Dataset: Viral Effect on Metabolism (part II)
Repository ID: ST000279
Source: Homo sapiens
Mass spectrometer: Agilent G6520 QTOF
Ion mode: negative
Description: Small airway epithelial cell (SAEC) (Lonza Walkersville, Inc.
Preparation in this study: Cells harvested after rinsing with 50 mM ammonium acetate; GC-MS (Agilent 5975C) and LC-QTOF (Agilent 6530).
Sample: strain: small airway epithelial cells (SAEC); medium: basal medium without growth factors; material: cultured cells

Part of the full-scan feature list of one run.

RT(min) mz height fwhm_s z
3.73 328.226 9.1e3 14 -
3.73 101.024 5.3e3 52 -
3.75 821.550 1.1e4 17 1
3.75 180.060 8.6e3 31 -
3.75 336.250 8.0e3 52 -
3.76 819.536 7.6e3 15 1
3.76 143.035 6.0e3 36 -
3.78 835.533 1.6e5 15 1
3.78 281.248 1.1e5 13 1
3.78 269.247 1.0e4 14 1
3.78 311.158 4.2e3 25 -
3.80 833.518 1.3e5 15 1
3.80 831.501 1.7e4 15 1
3.80 166.051 6.3e3 10 -
3.80 386.272 4.8e3 15 1
3.81 279.232 1.4e4 14 1
3.81 198.075 5.4e3 76 -
3.85 807.502 7.2e4 14 1
3.85 271.228 4.2e3 19 1
3.86 793.521 8.6e3 14 1
3.88 255.233 6.7e5 13 1
3.88 805.486 1.7e4 14 1
3.88 351.221 6.6e3 13 -
3.88 467.303 4.7e3 14 1
3.90 481.318 8.6e3 14 1
3.90 449.292 4.5e3 15 1
3.93 779.470 6.3e3 15 1
3.95 253.217 3.5e4 15 1
3.95 297.243 2.1e4 18 1
3.95 358.241 1.1e4 14 1
3.96 510.292 6.3e3 19 1
4.01 509.288 2.1e4 16 -
4.01 241.217 1.3e4 16 1
4.05 310.134 7.8e3 29 -
4.05 507.272 4.5e3 17 1
4.11 227.202 3.2e4 17 1
4.11 330.143 4.6e3 53 -
4.13 249.036 4.4e3 40 -
4.16 328.143 6.8e4 53 1
4.16 269.215 9.1e3 21 1
4.18 175.043 1.8e5 324 1
4.18 211.065 4.7e3 235 -
4.20 117.075 1.4e5 61 1
4.20 481.256 4.3e3 18 -
4.21 156.064 5.4e3 68 -
4.25 193.054 1.6e4 334 -
4.26 116.072 2.3e6 61 -
4.26 271.104 1.4e4 59 -
4.28 255.133 2.5e4 57 -
4.29 299.259 1.1e5 18 1
4.29 342.152 6.3e4 42 1
4.29 480.169 1.5e4 67 1
4.29 380.084 9.9e3 58 -
4.31 458.187 3.1e5 40 1
4.33 377.085 1.8e5 58 1
4.33 496.143 6.1e3 69 -
4.36 597.248 5.4e3 49 -
4.39 177.042 9.0e3 263 1
4.41 199.170 8.3e3 23 1
4.41 822.285 5.7e3 37 1
4.46 208.071 1.6e4 335 -
4.46 244.138 5.9e3 17 1
4.51 207.069 1.2e5 340 -
4.51 209.069 6.3e3 328 1
4.56 721.180 7.6e3 37 -
4.56 706.209 5.4e3 35 1
4.59 341.109 6.4e5 57 1
4.59 683.224 1.4e5 36 1
4.63 401.129 4.7e4 28 1
4.63 705.206 1.6e4 39 -
4.63 456.172 8.9e3 45 1
4.64 506.186 8.8e3 14 1
4.66 239.077 8.1e3 40 -
4.69 404.104 3.4e4 54 1
4.71 164.072 3.8e4 35 1
4.71 114.056 3.7e4 66 -
4.71 490.158 9.0e3 13 1
4.71 171.138 6.1e3 50 -
4.71 225.079 4.5e3 60 -
4.76 545.197 1.6e4 15 1
4.83 148.044 2.0e4 41 1
4.83 253.122 1.0e4 25 1
4.84 1152.708 7.8e3 38 -
4.89 1153.716 5.3e3 39 -
4.93 1151.705 1.1e4 38 -
4.94 204.085 1.5e4 31 -
4.94 225.073 7.7e3 40 1
4.94 429.166 4.6e3 29 -
4.98 415.153 6.6e3 31 1
4.99 157.123 1.9e4 37 -
5.03 203.083 1.1e5 32 -
5.06 342.112 4.4e3 12 -
5.08 138.019 8.0e3 15 -
5.13 129.056 1.7e4 52 1
5.19 599.318 1.4e4 42 1
5.21 143.108 4.7e3 77 1
5.29 285.046 6.4e3 179 -
5.34 249.033 8.7e3 57 -
5.34 325.020 4.8e3 52 -
5.43 840.574 9.3e3 20 -
5.44 842.589 8.3e3 21 1
5.44 253.020 4.7e3 172 -
5.46 247.045 1.7e4 120 -
5.46 154.947 7.7e3 165 -
5.48 841.577 4.7e3 21 -
5.49 836.541 4.8e3 20 1
5.51 838.558 6.2e3 22 1
5.56 813.546 1.2e4 25 -
5.58 249.030 8.1e3 34 1
5.61 812.543 2.6e4 24 -
5.63 814.557 1.8e4 24 1
5.64 810.527 1.1e4 27 -
5.71 811.530 5.4e3 29 -
5.76 135.031 8.0e3 44 -
5.78 788.543 1.0e5 27 1
5.86 786.528 7.2e4 28 1
5.86 784.511 9.8e3 30 1
6.03 249.025 6.9e3 6 -
6.03 746.530 4.5e3 33 1
6.04 61.989 5.4e3 67 -
6.08 760.512 9.2e4 29 1
6.09 271.084 4.9e3 230 -
6.11 782.492 4.3e3 35 -
6.14 758.496 3.1e4 29 1
6.19 718.501 4.3e3 26 1
6.36 732.480 2.0e4 28 1
6.41 274.054 4.8e3 117 -
6.44 249.031 9.0e3 43 -
6.46 233.046 7.3e3 110 -
6.48 248.972 1.5e4 326 1
6.49 982.992 6.4e4 4 1
6.49 996.012 2.0e4 4 1
6.49 1040.038 1.7e4 4 1
6.49 1176.233 1.3e4 4 1
6.49 940.001 6.6e3 4 -
6.53 267.074 1.2e4 59 -
6.61 180.066 1.4e4 62 -
6.71 164.035 5.9e3 37 -
6.73 183.017 6.9e3 74 -
6.91 357.131 2.3e4 83 -
6.93 329.086 2.8e4 42 -
6.94 145.062 9.5e5 93 -
6.94 109.041 8.8e3 85 -
6.94 147.066 8.2e3 93 -
6.96 497.136 7.9e3 60 1
6.99 127.051 8.0e4 94 -
6.99 146.064 5.8e4 94 -
7.04 128.037 2.6e4 94 -
7.09 358.134 4.6e3 62 -
7.48 351.071 5.5e3 65 -
7.53 343.093 1.0e4 65 -
7.73 313.112 1.5e5 81 1
7.73 481.162 3.2e4 59 -
7.73 118.051 1.4e4 94 -
7.73 649.213 1.0e4 50 1
7.78 336.097 4.9e3 47 -
7.78 263.033 4.9e3 59 -
7.78 817.265 4.6e3 38 -
7.81 286.101 9.7e3 67 -
7.83 482.167 6.8e3 58 -
7.84 503.144 1.8e4 37 1
7.86 397.070 4.8e3 21 -
7.88 167.044 7.5e4 60 1
7.88 335.094 3.6e4 43 -
7.88 671.195 7.2e3 32 1
7.89 344.095 4.7e3 35 -
7.93 357.076 1.8e4 33 1
7.93 525.126 8.7e3 29 1
7.93 272.086 5.9e3 36 -
7.94 322.113 1.6e4 32 -
7.96 273.008 7.1e3 32 -
8.03 707.172 4.4e3 18 1
8.06 561.103 4.7e3 22 1
8.08 539.121 9.1e3 21 1
8.09 393.052 8.6e3 26 -
8.13 257.072 8.9e3 25 -
8.18 227.064 3.5e4 47 -
8.19 371.070 2.2e4 25 1
8.23 429.028 1.1e4 20 1
8.23 597.079 5.2e3 21 -
8.23 309.070 4.7e3 43 -
8.24 486.987 6.1e3 19 -
8.26 488.984 5.8e3 20 -
8.28 203.020 6.0e4 28 1
8.28 225.002 1.1e4 29 -
8.29 262.976 5.7e3 23 -
8.29 318.937 4.5e3 21 -
8.33 249.042 1.3e4 56 -
8.33 320.935 4.5e3 21 -
8.33 378.893 4.5e3 19 -
8.33 546.943 4.3e3 17 -
8.34 260.979 7.5e3 23 -
8.39 212.021 6.9e3 73 -
8.49 405.140 9.1e3 20 1
8.49 521.058 5.2e3 16 1
8.51 463.099 7.3e3 18 -
8.93 414.141 8.8e3 46 -
8.94 392.159 1.2e4 47 -
9.01 155.065 6.5e3 89 1
9.06 154.062 7.5e4 92 -
